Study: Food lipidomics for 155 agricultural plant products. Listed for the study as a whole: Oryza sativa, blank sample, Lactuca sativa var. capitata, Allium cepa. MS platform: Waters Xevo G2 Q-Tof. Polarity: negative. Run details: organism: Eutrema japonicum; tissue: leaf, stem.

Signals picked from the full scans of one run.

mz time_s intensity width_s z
782.570 302 4.9e2 3 -
840.568 302 4.3e2 4 -
732.443 302 4.3e2 3 -
829.657 302 4.2e2 2 -
795.582 302 3.1e2 2 -
683.468 302 2.4e2 6 -
856.596 302 2.3e2 2 -
856.675 302 6.5e2 2 -
1016.662 302 3.7e2 3 -
710.581 302 3.3e2 2 -
759.451 302 2.5e2 2 -
811.603 302 2.1e2 2 -
439.407 302 2.0e2 2 -
723.500 302 2.2e2 6 -
759.605 302 2.0e2 3 -
875.670 303 6.3e2 4 1
953.631 303 4.8e2 5 -
462.398 303 3.6e2 3 -
667.428 303 2.3e2 5 -
858.610 303 1.9e2 2 -
958.681 303 4.5e2 1 -
903.667 303 3.7e2 3 -
828.659 303 6.9e2 3 -
997.511 303 3.9e2 3 -
107.027 303 3.7e2 2 -
972.609 303 2.4e2 2 -
973.586 303 2.3e2 3 -
754.437 303 2.2e2 1 -
668.436 303 1.9e2 2 -
109.043 303 6.7e2 3 -
698.475 303 5.6e2 4 -
919.686 303 5.0e2 2 -
106.043 303 2.5e2 2 -
998.524 304 4.5e2 1 -
781.568 304 3.5e2 3 -
827.558 304 3.0e2 3 -
1034.508 304 2.3e2 2 -
952.532 304 2.3e2 2 -
774.598 304 1.8e2 2 -
137.010 304 1.8e2 4 -
144.879 304 3.1e2 3 -
1525.141 304 3.1e2 2 -
551.431 304 1.7e2 4 -
864.642 304 5.7e2 3 -
1527.133 304 1.8e2 2 -
1553.136 304 1.6e2 2 -
952.638 304 7.0e2 5 -
672.468 304 6.8e2 5 -
800.536 304 4.0e2 5 -
973.603 304 3.7e2 2 -
142.882 304 2.8e2 2 -
969.675 304 2.6e2 2 -
771.570 305 4.6e2 4 -
769.381 305 2.7e2 2 -
1505.040 305 2.7e2 2 -
864.627 305 3.9e2 2 -
758.462 305 3.0e2 2 -
1547.120 305 1.5e2 2 -
503.407 305 3.9e2 3 -
997.524 305 3.2e2 2 -
868.605 305 2.5e2 3 -
767.551 305 6.7e2 3 -
854.589 306 4.3e2 3 1
822.533 306 3.6e2 3 -
801.542 306 3.0e2 2 -
707.457 306 2.9e2 2 -
1363.914 306 2.5e2 2 -
101.934 306 2.3e2 3 -
754.429 306 4.1e2 1 -
832.613 306 2.8e2 2 -
322.724 306 2.5e2 3 -
996.690 306 4.7e2 2 -
771.580 306 3.9e2 3 -
142.880 306 2.2e2 3 -
868.590 307 6.3e2 2 -
781.558 307 2.5e2 2 -
844.618 307 1.9e2 2 -
712.489 307 1.8e2 3 -
485.399 307 6.0e2 3 -
918.659 307 4.2e2 1 -
534.466 307 3.8e2 2 -
772.611 307 3.5e2 2 -
830.584 307 3.2e2 2 -
299.202 307 3.1e2 4 -
972.524 307 2.7e2 2 -
793.428 307 2.4e2 2 -
952.511 307 2.4e2 5 -
856.602 307 1.4e2 6 -
888.648 307 4.3e2 2 -
923.637 307 3.8e2 1 -
790.627 307 3.5e2 4 -
796.586 307 3.4e2 3 -
861.651 307 3.4e2 2 -
768.428 307 2.6e2 2 -
1013.639 308 5.2e2 3 -
159.979 308 2.3e2 3 -
134.893 308 2.1e2 2 -
828.574 308 2.0e2 2 -
698.484 308 5.1e2 5 -
922.625 308 3.6e2 2 -
